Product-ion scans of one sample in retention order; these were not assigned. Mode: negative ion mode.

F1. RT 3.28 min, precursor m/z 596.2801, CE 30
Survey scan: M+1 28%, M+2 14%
strong (>30%): 536.264
medium (5-30%): 237.981
weak (<5%): 560.226 522.388 520.282 438.301 178.950 178.938

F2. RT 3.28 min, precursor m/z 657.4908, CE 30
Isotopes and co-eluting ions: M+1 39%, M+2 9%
strong (>30%): 657.493
weak (<5%): 124.016

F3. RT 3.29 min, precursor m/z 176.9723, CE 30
strong (>30%): 59.014

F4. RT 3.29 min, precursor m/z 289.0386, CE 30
strong (>30%): 185.033 141.039 139.023 61.989
medium (5-30%): 169.007 141.004 44.998

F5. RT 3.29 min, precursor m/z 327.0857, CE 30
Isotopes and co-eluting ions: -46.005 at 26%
strong (>30%): 61.987 44.999
medium (5-30%): 59.014

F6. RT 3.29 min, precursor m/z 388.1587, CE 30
strong (>30%): 327.992 271.071 222.020 220.056 205.065 205.054
medium (5-30%): 224.018

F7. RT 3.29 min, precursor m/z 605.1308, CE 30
strong (>30%): 605.138
medium (5-30%): 561.292 295.021
weak (<5%): 217.006 158.025 61.988

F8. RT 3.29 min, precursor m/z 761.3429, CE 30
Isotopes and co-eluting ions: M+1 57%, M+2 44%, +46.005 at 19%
strong (>30%): 725.352 397.144

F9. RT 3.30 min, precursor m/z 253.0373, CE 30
strong (>30%): 174.936 138.108 100.038 61.989
medium (5-30%): 59.013 41.995
weak (<5%): 42.001

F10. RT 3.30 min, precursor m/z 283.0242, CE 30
strong (>30%): 157.037 59.015
medium (5-30%): 201.027
weak (<5%): 248.982 151.041

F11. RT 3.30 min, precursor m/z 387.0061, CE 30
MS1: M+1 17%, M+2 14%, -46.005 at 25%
strong (>30%): 202.983 201.007 59.013
medium (5-30%): 185.028

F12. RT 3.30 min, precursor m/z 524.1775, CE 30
strong (>30%): 148.006
medium (5-30%): 450.340 246.060 159.059 149.010 120.010 70.029

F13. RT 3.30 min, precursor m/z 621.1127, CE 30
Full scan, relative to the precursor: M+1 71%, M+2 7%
strong (>30%): 311.003

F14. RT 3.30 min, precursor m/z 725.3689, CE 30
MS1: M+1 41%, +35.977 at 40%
strong (>30%): 415.138 397.134 327.229
medium (5-30%): 415.167 327.241 283.250 235.076 179.052
weak (<5%): 161.049

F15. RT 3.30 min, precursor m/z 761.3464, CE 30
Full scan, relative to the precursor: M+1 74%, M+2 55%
strong (>30%): 761.357
medium (5-30%): 397.129 327.219
weak (<5%): 61.990

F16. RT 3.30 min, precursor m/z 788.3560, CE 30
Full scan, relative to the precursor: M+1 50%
strong (>30%): 61.989

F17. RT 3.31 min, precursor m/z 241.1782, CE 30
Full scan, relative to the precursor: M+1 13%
strong (>30%): 162.955 114.970 61.989 59.014
medium (5-30%): 162.950 159.013 115.028 80.964

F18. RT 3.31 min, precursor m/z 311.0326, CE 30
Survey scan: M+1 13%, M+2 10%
strong (>30%): 154.013 139.052 136.990 92.982 80.964 61.988
medium (5-30%): 129.129 90.987 82.961 59.014 45.003

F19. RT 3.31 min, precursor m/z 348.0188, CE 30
strong (>30%): 249.982 227.978 183.996 139.996
medium (5-30%): 255.979 227.991

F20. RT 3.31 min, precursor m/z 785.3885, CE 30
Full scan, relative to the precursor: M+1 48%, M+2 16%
strong (>30%): 415.142 397.134 327.228
medium (5-30%): 725.361 235.078
weak (<5%): 725.520 287.071 283.243 199.063 179.057

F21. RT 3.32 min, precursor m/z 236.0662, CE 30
strong (>30%): 61.988

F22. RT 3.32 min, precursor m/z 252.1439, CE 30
strong (>30%): 210.129 139.054 138.102 61.988
medium (5-30%): 67.030 65.999

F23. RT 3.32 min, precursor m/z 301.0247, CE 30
strong (>30%): 201.019 159.012 59.014
medium (5-30%): 240.997 115.025

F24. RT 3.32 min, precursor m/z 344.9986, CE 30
strong (>30%): 203.020 202.025 201.025 59.015
medium (5-30%): 159.028 159.018

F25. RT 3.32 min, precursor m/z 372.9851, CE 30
strong (>30%): 319.079 294.910 187.030 141.039
medium (5-30%): 59.013

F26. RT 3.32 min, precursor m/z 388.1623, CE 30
strong (>30%): 290.138 222.037 222.022 205.064 201.012
medium (5-30%): 205.057 159.021 90.034 59.015

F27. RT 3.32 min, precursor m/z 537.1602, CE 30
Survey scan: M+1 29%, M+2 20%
strong (>30%): 162.020
medium (5-30%): 416.945

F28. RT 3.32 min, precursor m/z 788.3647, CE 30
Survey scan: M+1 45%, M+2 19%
strong (>30%): 61.989
medium (5-30%): 728.397
weak (<5%): 399.140

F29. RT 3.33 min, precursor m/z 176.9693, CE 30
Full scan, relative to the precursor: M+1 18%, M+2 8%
strong (>30%): 59.014

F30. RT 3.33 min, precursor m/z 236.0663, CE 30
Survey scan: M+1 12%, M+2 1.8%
strong (>30%): 181.025 61.988

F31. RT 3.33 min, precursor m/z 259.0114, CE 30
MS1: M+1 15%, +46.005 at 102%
strong (>30%): 138.974 124.038 96.963
medium (5-30%): 117.002 59.014

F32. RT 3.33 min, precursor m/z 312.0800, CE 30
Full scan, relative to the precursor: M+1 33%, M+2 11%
strong (>30%): 155.076 111.019

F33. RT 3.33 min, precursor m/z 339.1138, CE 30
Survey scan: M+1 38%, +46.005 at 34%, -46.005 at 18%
strong (>30%): 182.038 59.019
medium (5-30%): 158.061 61.989

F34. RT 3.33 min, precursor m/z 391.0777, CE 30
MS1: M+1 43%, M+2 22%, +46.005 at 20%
strong (>30%): 248.972 216.034 148.007 86.988 70.027 59.017 59.011
medium (5-30%): 120.012 41.999

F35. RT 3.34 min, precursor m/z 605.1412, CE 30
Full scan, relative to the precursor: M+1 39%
strong (>30%): 605.135
medium (5-30%): 217.004
weak (<5%): 365.058 295.009 61.988

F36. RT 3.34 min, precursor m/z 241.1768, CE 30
strong (>30%): 59.016
medium (5-30%): 61.989

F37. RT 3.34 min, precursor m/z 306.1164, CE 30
strong (>30%): 199.064 138.057 137.013 61.987 42.001
medium (5-30%): 155.074 120.042 66.010 61.992

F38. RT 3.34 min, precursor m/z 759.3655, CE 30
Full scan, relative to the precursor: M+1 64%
strong (>30%): 699.374 415.138 397.130
medium (5-30%): 301.217

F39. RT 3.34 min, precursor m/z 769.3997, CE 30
strong (>30%): 769.391 751.396
weak (<5%): 61.986

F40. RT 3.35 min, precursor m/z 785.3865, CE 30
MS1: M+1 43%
strong (>30%): 415.143 397.130 327.230
medium (5-30%): 725.361 283.241
weak (<5%): 397.173 305.087 235.081 179.049

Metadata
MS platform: ABI Sciex 6600 TripleTOF
Run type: pooled QC
Method: HILIC, negative mode
Sample: material: Holobiont; chromatography: HILIC; ACQUITY UPLC BEH Amide (100 x 2.1mm,1.7um); sample source: holobiont
Title: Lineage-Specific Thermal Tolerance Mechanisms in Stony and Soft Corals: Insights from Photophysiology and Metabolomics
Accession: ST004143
